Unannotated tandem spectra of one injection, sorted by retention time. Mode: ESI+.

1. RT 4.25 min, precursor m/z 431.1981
data = {195.0909: 10, 220.0867: 100, 221.0903: 8, 237.1136: 19, 313.1090: 3, 313.1443: 53, 314.1474: 8, 431.1970: 73}

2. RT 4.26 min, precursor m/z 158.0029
data = {55.9351: 14, 63.8907: 3, 74.9381: 7, 78.9975: 20, 90.9482: 3, 97.0079: 30, 102.0917: 4, 106.9922: 100, 107.9506: 3, 115.9642: 19, 117.9596: 8, 125.0026: 95, 128.9508: 18, 133.9747: 3, 135.9453: 9, 146.9612: 5, 153.9556: 3, 158.0027: 3}

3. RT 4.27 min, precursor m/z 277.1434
data = {93.0701: 40, 107.0860: 16, 151.0753: 25, 163.0757: 16, 165.0910: 56, 175.0755: 16, 177.0908: 18, 189.0909: 57, 189.1268: 30, 203.1063: 41, 203.1424: 17, 213.1272: 32, 215.1063: 45, 217.1221: 48, 226.0989: 21, 231.1378: 100, 241.1221: 50, 259.1328: 41}

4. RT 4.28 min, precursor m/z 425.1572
data = {67.0549: 2, 78.0264: 2, 119.0857: 3, 121.1012: 3, 123.1170: 3, 147.1163: 4, 159.0415: 22, 189.1626: 4, 231.0623: 3, 246.0861: 100, 247.0898: 4, 352.7165: 3, 425.1563: 11}

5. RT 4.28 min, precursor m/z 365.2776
data = {116.0706: 3, 126.0527: 96, 127.0562: 3, 194.0383: 2, 240.2321: 87, 241.2358: 3, 262.2138: 39, 274.7701: 3, 307.2379: 4, 307.2716: 100, 308.2752: 10, 365.2793: 11}

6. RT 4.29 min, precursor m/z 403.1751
data = {63.9631: 32, 91.0544: 9, 107.0495: 4, 119.0495: 7, 131.0492: 77, 133.0644: 7, 147.0440: 46, 148.0878: 4, 149.0597: 4, 151.0396: 14, 151.0754: 100, 152.0785: 3, 163.0754: 39, 164.0826: 7, 173.0952: 4, 179.0702: 17, 180.0781: 31, 191.1064: 7}

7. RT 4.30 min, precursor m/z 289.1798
data = {55.0550: 6, 57.0342: 18, 67.0548: 7, 79.0546: 8, 91.0546: 6, 93.0704: 6, 107.0494: 7, 107.0859: 8, 119.0858: 12, 121.0652: 5, 135.0804: 11, 147.0803: 8, 159.0803: 28, 161.0960: 7, 215.1429: 5, 233.1535: 9, 271.1693: 17, 289.1795: 100}

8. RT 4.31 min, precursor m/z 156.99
data = {53.9398: 3, 72.9376: 3, 74.9381: 31, 78.9975: 15, 92.9484: 10, 97.0079: 26, 106.9922: 75, 107.0494: 2, 110.0714: 4, 113.9640: 4, 114.9655: 2, 115.9642: 100, 116.0052: 2, 125.0026: 84, 126.9557: 5, 131.9742: 3, 133.9504: 3, 133.9746: 18}

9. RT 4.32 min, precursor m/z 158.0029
data = {55.9351: 14, 72.9377: 2, 74.9381: 8, 76.9335: 3, 78.9975: 20, 90.9481: 3, 97.0079: 31, 102.0916: 4, 106.9922: 100, 107.9508: 3, 115.9642: 18, 117.9596: 8, 125.0025: 99, 128.9507: 16, 133.9746: 3, 135.9453: 9, 146.9612: 4, 153.9556: 3}

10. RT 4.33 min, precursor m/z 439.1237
data = {81.0705: 3, 95.0863: 5, 135.1171: 3, 145.1007: 3, 205.0859: 8, 222.0886: 8, 231.0647: 5, 247.0961: 6, 249.0753: 100, 250.0805: 8, 263.0902: 6, 264.0986: 40, 265.1068: 11, 273.0756: 3, 274.0833: 16, 275.0910: 14, 277.1067: 9, 289.1071: 6}

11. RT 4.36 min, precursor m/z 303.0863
data = {137.9324: 1, 215.0688: 1, 226.8929: 1, 241.2354: 7, 243.0648: 28, 257.0804: 2, 271.0597: 34, 272.0641: 1, 288.0625: 42, 289.0670: 3, 303.0859: 100}

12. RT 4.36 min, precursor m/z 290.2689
data = {56.0502: 16, 57.0705: 11, 58.0657: 14, 67.0547: 3, 71.0860: 4, 74.0606: 18, 88.0760: 13, 117.0698: 2, 118.0864: 7, 119.0855: 3, 122.0812: 19, 131.0850: 3, 147.0798: 3, 242.2475: 100, 242.2727: 4, 243.2515: 3, 272.2569: 3, 290.2684: 89}

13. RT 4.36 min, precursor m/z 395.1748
data = {98.0967: 100, 182.1538: 18, 311.1165: 53, 312.1189: 4}

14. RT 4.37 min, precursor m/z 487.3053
data = {81.0702: 3, 95.0860: 4, 107.0859: 6, 109.1012: 2, 133.1012: 3, 135.0802: 14, 175.1479: 3, 189.1268: 2, 213.1270: 10, 309.2209: 14, 324.2440: 10, 325.2506: 7, 337.2178: 3, 353.2466: 3, 355.2260: 21, 370.2499: 100, 371.2536: 26, 441.2956: 3}

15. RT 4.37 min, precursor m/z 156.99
data = {53.9398: 3, 72.9375: 3, 74.9380: 32, 78.9975: 14, 92.9484: 11, 97.0079: 28, 106.9922: 72, 110.0716: 3, 113.9637: 3, 115.9642: 100, 116.9725: 2, 125.0025: 82, 126.9557: 5, 133.9501: 3, 133.9745: 20}

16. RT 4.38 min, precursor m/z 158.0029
data = {55.9351: 14, 72.9376: 3, 74.9380: 8, 76.9335: 4, 78.9975: 20, 90.9480: 4, 97.0079: 31, 102.0916: 4, 106.9922: 100, 107.9507: 3, 115.9642: 20, 117.9596: 9, 125.0025: 100, 128.9507: 16, 133.9745: 3, 135.9452: 7, 146.9613: 5, 153.9558: 2}

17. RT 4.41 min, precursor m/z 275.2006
data = {55.0549: 43, 63.9155: 100, 67.0548: 50, 79.0546: 45, 81.0704: 53, 91.0547: 49, 93.0702: 49, 95.0858: 32, 105.0701: 80, 107.0492: 35, 107.0857: 54, 119.0857: 93, 131.0855: 37, 133.1011: 66, 145.1013: 32, 147.1170: 70, 149.0965: 42, 275.2003: 88}

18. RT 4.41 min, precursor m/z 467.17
data = {185.1331: 4, 228.7603: 4, 232.0721: 4, 233.0803: 14, 234.0885: 59, 247.0957: 15, 361.3257: 4, 369.1319: 7, 395.1105: 5, 403.1173: 20, 404.1235: 5, 420.1185: 16, 421.0711: 4, 421.1275: 89, 422.1331: 15, 435.1419: 17, 452.1462: 7, 467.1700: 100}

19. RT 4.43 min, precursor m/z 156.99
data = {53.9397: 4, 72.9377: 3, 74.9381: 33, 78.9975: 15, 92.9484: 9, 97.0079: 27, 106.9922: 70, 110.0717: 2, 113.9640: 3, 114.9654: 3, 115.9642: 100, 116.9725: 2, 125.0026: 80, 126.9552: 4, 133.9500: 2, 133.9745: 18}

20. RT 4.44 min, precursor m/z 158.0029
data = {55.9351: 12, 74.9381: 7, 76.9335: 3, 78.9975: 19, 90.9481: 2, 97.0079: 30, 102.0916: 4, 106.9922: 100, 107.9506: 3, 115.9642: 19, 117.9596: 8, 125.0026: 99, 128.9508: 16, 130.0079: 2, 133.9745: 3, 135.9453: 8, 146.9612: 4, 153.9557: 2}

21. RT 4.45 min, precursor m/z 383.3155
data = {55.0549: 19, 57.0706: 90, 67.0548: 60, 69.0704: 46, 71.0861: 38, 79.0547: 21, 81.0704: 100, 83.0859: 35, 93.0702: 52, 95.0859: 94, 97.1015: 19, 107.0858: 42, 109.1014: 52, 121.1013: 57, 123.1169: 18, 135.1167: 43, 149.1324: 30, 347.2939: 26}

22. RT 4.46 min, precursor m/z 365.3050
data = {55.0549: 22, 57.0706: 88, 67.0548: 64, 69.0705: 44, 71.0861: 33, 79.0547: 27, 81.0704: 100, 83.0861: 32, 93.0703: 66, 95.0859: 94, 105.0701: 20, 107.0858: 48, 109.1015: 44, 119.0856: 19, 121.1013: 52, 135.1168: 51, 149.1326: 23, 347.2942: 36}

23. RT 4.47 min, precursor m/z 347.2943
data = {55.0550: 21, 57.0706: 49, 63.9971: 30, 67.0548: 63, 69.0705: 33, 79.0546: 38, 81.0703: 85, 83.0859: 24, 93.0702: 100, 95.0859: 72, 105.0702: 33, 107.0857: 93, 109.1015: 37, 119.0856: 24, 121.1013: 85, 133.1010: 26, 135.1170: 39, 347.2949: 34}

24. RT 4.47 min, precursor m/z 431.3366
data = {57.0706: 95, 67.0549: 56, 71.0861: 34, 81.0704: 100, 91.0545: 26, 93.0702: 47, 95.0859: 82, 105.0702: 44, 107.0858: 47, 109.1014: 46, 119.0856: 46, 121.1013: 64, 131.0853: 26, 133.1011: 52, 135.1166: 29, 147.1169: 64, 161.1323: 37, 234.0884: 44}

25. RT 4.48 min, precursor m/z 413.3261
data = {57.0706: 80, 67.0548: 49, 69.0705: 33, 71.0860: 35, 81.0704: 100, 93.0702: 57, 95.0859: 92, 105.0700: 45, 107.0859: 55, 109.1012: 38, 119.0857: 39, 121.1013: 60, 123.1170: 36, 133.1012: 53, 135.1169: 31, 147.1168: 53, 161.1322: 37, 169.1591: 31}

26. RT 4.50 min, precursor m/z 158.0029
data = {55.9351: 12, 57.0706: 3, 74.9380: 9, 76.9335: 3, 78.9975: 21, 90.9481: 3, 92.9485: 2, 97.0079: 31, 102.0917: 4, 106.9922: 100, 107.9506: 2, 115.9642: 22, 117.9596: 10, 125.0026: 98, 128.9508: 15, 133.9746: 4, 135.9453: 7, 146.9613: 4}

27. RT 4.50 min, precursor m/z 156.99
data = {53.9398: 4, 63.9650: 4, 72.9376: 3, 74.9381: 32, 78.9976: 14, 92.9485: 10, 97.0079: 25, 106.9922: 75, 110.0715: 3, 113.9637: 3, 114.9664: 2, 115.9642: 100, 125.0026: 78, 126.9555: 4, 133.9746: 18}

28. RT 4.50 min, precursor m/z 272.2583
data = {57.0706: 17, 58.0658: 34, 71.0861: 10, 85.1015: 4, 104.0709: 59, 272.2582: 100}

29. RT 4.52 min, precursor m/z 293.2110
data = {67.0548: 34, 69.0704: 39, 71.0861: 69, 79.0547: 26, 81.0704: 41, 83.0861: 24, 91.0545: 24, 93.0702: 54, 95.0494: 49, 95.0859: 37, 99.0809: 32, 107.0495: 36, 119.0857: 26, 133.1011: 28, 151.1116: 100, 161.0963: 32, 163.1114: 38, 177.1276: 48}

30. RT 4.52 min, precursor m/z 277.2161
data = {55.0549: 29, 67.0548: 35, 69.0703: 27, 79.0547: 45, 81.0703: 64, 91.0547: 24, 93.0702: 100, 95.0859: 63, 105.0699: 24, 107.0857: 67, 109.1013: 49, 119.0857: 27, 121.1012: 69, 133.1012: 28, 135.1168: 52, 147.1167: 25, 149.1325: 29, 235.1688: 32}

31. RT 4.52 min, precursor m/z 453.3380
data = {81.0703: 35, 95.0859: 56, 105.0702: 33, 107.0857: 59, 109.1014: 44, 119.0857: 64, 121.1012: 53, 133.1012: 46, 145.1011: 35, 159.1168: 54, 161.1324: 29, 173.1325: 33, 175.1480: 39, 187.1479: 56, 189.1635: 89, 201.1636: 100, 213.1635: 36, 215.1790: 39}

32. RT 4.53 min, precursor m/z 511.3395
data = {63.9882: 17, 133.1635: 1, 261.8857: 1, 439.0948: 1, 467.3494: 36, 468.3521: 5, 489.3653: 1, 511.3398: 100}

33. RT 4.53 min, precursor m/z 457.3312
data = {57.0706: 8, 63.9289: 15, 67.0549: 8, 69.0705: 11, 81.0704: 72, 83.0859: 7, 95.0859: 96, 107.0857: 7, 109.1014: 38, 121.1014: 10, 123.1170: 46, 135.1166: 7, 137.1325: 100, 149.1324: 7, 197.1317: 8, 213.1274: 12, 215.1427: 10, 225.1630: 6}

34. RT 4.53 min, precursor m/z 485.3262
data = {95.0859: 56, 107.0859: 24, 119.0857: 39, 121.1013: 23, 133.1011: 21, 147.1168: 14, 173.1326: 29, 175.1483: 24, 187.1482: 35, 205.1584: 18, 215.1427: 46, 233.1536: 36, 403.2997: 15, 421.3100: 100, 422.3124: 21, 439.3220: 59, 467.3157: 63, 468.3190: 17}

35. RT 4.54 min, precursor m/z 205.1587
data = {81.0704: 60, 83.0497: 30, 93.0703: 22, 95.0860: 40, 105.0701: 49, 107.0856: 30, 113.9640: 24, 119.0857: 33, 121.1012: 29, 123.1170: 91, 131.0856: 44, 133.1012: 25, 145.1011: 82, 147.1172: 20, 173.1323: 42, 175.1481: 100, 187.1481: 55, 205.1588: 61}

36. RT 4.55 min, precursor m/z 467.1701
data = {63.9805: 6, 63.9839: 37, 216.0771: 5, 233.0810: 24, 234.0883: 100, 235.0947: 10, 247.0962: 10, 369.1327: 14, 395.1116: 10, 403.1153: 17, 417.1319: 9, 420.1207: 14, 421.1253: 64, 422.1294: 10, 434.1348: 13, 435.1421: 14, 449.1588: 19, 467.1703: 84}

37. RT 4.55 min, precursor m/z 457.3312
data = {57.0706: 10, 67.0548: 9, 69.0705: 13, 81.0704: 70, 83.0859: 9, 95.0859: 95, 96.0891: 8, 107.0859: 9, 109.1014: 39, 121.1012: 9, 123.1170: 41, 124.1204: 6, 135.1167: 7, 137.1325: 100, 138.1358: 13, 171.1169: 6, 213.1271: 10, 215.1427: 10}

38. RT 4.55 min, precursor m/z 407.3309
data = {81.0703: 26, 93.0704: 23, 95.0860: 47, 105.0702: 23, 107.0858: 40, 109.1014: 41, 119.0857: 35, 121.1013: 41, 133.1011: 29, 145.1011: 34, 173.1323: 34, 175.1484: 23, 187.1480: 100, 189.1637: 24, 201.1637: 27, 213.1637: 40, 215.1793: 28, 407.3303: 21}

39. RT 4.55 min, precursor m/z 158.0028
data = {55.9351: 12, 57.0706: 2, 74.9380: 9, 76.9335: 3, 78.9975: 21, 90.9481: 3, 92.9485: 3, 97.0079: 31, 102.0916: 4, 106.9922: 99, 107.9506: 3, 115.9642: 23, 117.9597: 9, 125.0026: 100, 128.9508: 15, 133.9747: 4, 135.9453: 7, 146.9612: 4}

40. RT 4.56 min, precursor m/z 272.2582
data = {57.0706: 15, 58.0658: 32, 71.0861: 10, 81.0702: 2, 85.1016: 5, 95.0859: 1, 100.0760: 35, 104.0708: 51, 105.0711: 1, 107.0857: 1, 117.0699: 1, 133.1009: 1, 135.0801: 1, 173.0959: 1, 218.8684: 2, 254.2477: 4, 272.2580: 100}

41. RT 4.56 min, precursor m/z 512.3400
data = {132.0607: 2, 388.0981: 3, 415.1028: 10, 467.3501: 21, 468.3528: 12, 471.1284: 9, 481.1121: 22, 499.1237: 58, 512.3425: 100}

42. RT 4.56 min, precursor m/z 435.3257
data = {95.0859: 78, 107.0857: 74, 109.1015: 46, 119.0857: 67, 121.1012: 49, 133.1011: 62, 145.1012: 44, 147.1169: 46, 159.1165: 75, 171.1170: 43, 173.1326: 56, 175.1481: 72, 187.1482: 50, 189.1635: 43, 199.1477: 45, 201.1638: 100, 213.1637: 62, 389.3198: 47}

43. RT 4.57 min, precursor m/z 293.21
data = {55.0549: 10, 67.0549: 17, 71.0861: 13, 79.0546: 10, 81.0704: 17, 93.0703: 13, 95.0496: 44, 95.0859: 17, 105.0702: 10, 107.0860: 19, 109.1013: 12, 119.0856: 14, 133.1016: 13, 149.0960: 12, 151.1116: 100, 163.1114: 17, 275.2012: 10, 293.2089: 14}

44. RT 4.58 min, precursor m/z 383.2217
data = {67.0549: 14, 81.0704: 2, 93.0702: 2, 95.0858: 3, 105.0702: 3, 109.1014: 20, 117.0702: 6, 119.0857: 2, 123.0443: 10, 133.1012: 4, 135.0440: 43, 149.0597: 8, 151.1119: 7, 161.1325: 4, 175.1484: 4, 227.1065: 100, 228.1101: 6, 267.1380: 5}

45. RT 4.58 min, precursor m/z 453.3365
data = {95.0859: 81, 105.0702: 43, 107.0858: 73, 109.1014: 44, 119.0857: 73, 121.1012: 65, 133.1014: 44, 135.1166: 37, 145.1009: 48, 147.1168: 39, 159.1166: 74, 173.1323: 36, 175.1479: 36, 187.1477: 63, 189.1637: 79, 201.1635: 100, 213.1639: 41, 215.1788: 56}

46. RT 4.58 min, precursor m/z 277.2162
data = {55.0548: 28, 67.0548: 53, 69.0705: 32, 79.0548: 54, 81.0703: 72, 83.0860: 25, 93.0701: 100, 95.0859: 60, 105.0699: 37, 107.0857: 81, 119.0855: 27, 121.1013: 54, 133.1012: 27, 135.1165: 61, 147.1166: 27, 149.1327: 32, 235.1691: 29, 277.2162: 41}

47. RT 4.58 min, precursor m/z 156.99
data = {53.9398: 2, 72.9377: 3, 73.0289: 5, 74.9380: 32, 78.9975: 12, 92.9484: 10, 97.0079: 21, 106.9922: 55, 110.0714: 2, 113.9638: 3, 114.9664: 2, 115.9642: 100, 116.9724: 2, 125.0026: 64, 126.9554: 3, 133.9745: 18}

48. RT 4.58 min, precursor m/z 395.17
data = {57.0704: 3, 96.0813: 4, 98.0967: 100, 182.1539: 15, 311.1169: 47}

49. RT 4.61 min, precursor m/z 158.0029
data = {55.9351: 11, 74.9380: 9, 76.9334: 3, 78.9975: 19, 90.9480: 3, 92.9484: 3, 97.0079: 31, 102.0917: 4, 106.9921: 97, 115.9641: 24, 117.9596: 10, 125.0025: 100, 128.9507: 13, 130.0078: 2, 133.9745: 3, 135.9452: 6, 146.9612: 4, 158.0026: 2}

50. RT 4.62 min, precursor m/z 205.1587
data = {67.0548: 34, 79.0546: 20, 81.0702: 37, 84.9601: 24, 93.0699: 24, 95.0495: 17, 95.0858: 25, 107.0495: 19, 107.0858: 28, 113.9639: 30, 117.0701: 24, 119.0855: 20, 121.1012: 47, 131.0853: 33, 135.1167: 17, 145.1009: 25, 187.1479: 37, 205.1584: 100}

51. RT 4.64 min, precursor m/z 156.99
data = {72.9376: 3, 74.9380: 32, 78.9975: 11, 92.9484: 9, 97.0079: 22, 106.9922: 60, 110.0716: 2, 113.9636: 2, 115.9642: 100, 125.0025: 70, 126.9553: 3, 133.9746: 19}

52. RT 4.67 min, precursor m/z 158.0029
data = {55.9351: 12, 74.9380: 9, 76.9335: 3, 78.9975: 20, 90.9480: 3, 92.9485: 3, 97.0079: 30, 102.0916: 4, 106.9922: 100, 115.9642: 21, 117.9596: 10, 125.0026: 99, 128.9507: 13, 133.9745: 4, 135.9453: 7, 146.9613: 4, 153.9557: 3, 158.0027: 2}

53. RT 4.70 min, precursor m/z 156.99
data = {53.9398: 2, 72.9376: 2, 74.9380: 32, 78.9975: 11, 92.9484: 10, 97.0079: 21, 106.9922: 56, 110.0713: 3, 113.9640: 2, 115.9642: 100, 116.9724: 2, 125.0025: 67, 126.9554: 3, 133.9745: 18}

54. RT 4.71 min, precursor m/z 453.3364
data = {95.0858: 49, 107.0857: 52, 109.1015: 30, 119.0855: 54, 121.1012: 51, 133.1012: 54, 135.1169: 37, 145.1010: 57, 147.1166: 71, 159.1169: 55, 173.1320: 44, 175.1481: 33, 177.1634: 38, 187.1477: 54, 189.1638: 83, 201.1637: 100, 203.1790: 31, 205.1588: 54}

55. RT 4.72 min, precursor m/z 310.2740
data = {60.0450: 20, 67.0549: 15, 69.0705: 11, 74.0606: 19, 79.0547: 14, 81.0704: 17, 93.0702: 24, 95.0861: 16, 98.0967: 13, 107.0859: 12, 121.1010: 11, 124.0758: 13, 262.2531: 13, 264.2682: 16, 274.2523: 17, 292.2630: 100, 293.2669: 12, 310.2742: 19}

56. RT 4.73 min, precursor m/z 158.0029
data = {55.9351: 11, 74.9380: 10, 76.9335: 3, 78.9975: 20, 90.9480: 2, 92.9484: 3, 97.0079: 33, 102.0917: 4, 106.9922: 98, 115.9642: 27, 117.9596: 12, 125.0026: 100, 128.9508: 14, 133.9746: 4, 135.9452: 7, 146.9612: 4, 153.9558: 2, 158.0028: 2}

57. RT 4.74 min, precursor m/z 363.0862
data = {317.0804: 100, 318.0821: 7, 327.0663: 3, 335.0912: 5, 345.0752: 74, 346.0785: 5, 348.0621: 9, 363.0857: 27}

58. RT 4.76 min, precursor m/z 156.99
data = {53.9398: 2, 72.9377: 2, 74.9381: 31, 78.9975: 9, 92.9484: 11, 97.0079: 18, 106.9922: 54, 110.0714: 2, 113.9638: 3, 115.9643: 100, 125.0026: 61, 126.9556: 3, 133.9746: 19}

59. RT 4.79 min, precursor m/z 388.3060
data = {60.0449: 12, 67.0547: 14, 72.0447: 16, 74.0606: 14, 81.0702: 16, 84.0448: 25, 86.0604: 41, 93.0701: 16, 95.0857: 23, 98.0603: 73, 102.0552: 37, 114.0551: 62, 116.0707: 54, 132.0655: 100, 175.0155: 16, 316.2623: 15, 334.2723: 30, 352.2839: 34}

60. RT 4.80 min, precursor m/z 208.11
data = {105.0702: 2, 115.9640: 3, 117.9596: 5, 133.1012: 7, 143.0853: 2, 146.0723: 4, 161.0959: 76, 162.0993: 17, 174.9846: 3, 179.1064: 8, 180.1098: 2, 184.9691: 12, 189.0908: 100, 190.0942: 29, 203.9381: 3}

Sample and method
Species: Euphorbiaceae
Mass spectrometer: Q-Exactive Plus
Preparation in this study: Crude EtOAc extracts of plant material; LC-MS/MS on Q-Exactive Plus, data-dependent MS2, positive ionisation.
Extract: ethyl acetate
Method: Q-Exactive Plus, ddMS2, positive mode
Setting: New Caledonia
Material: plant crude extract
Project: New Caledonian Euphorbiaceae part2
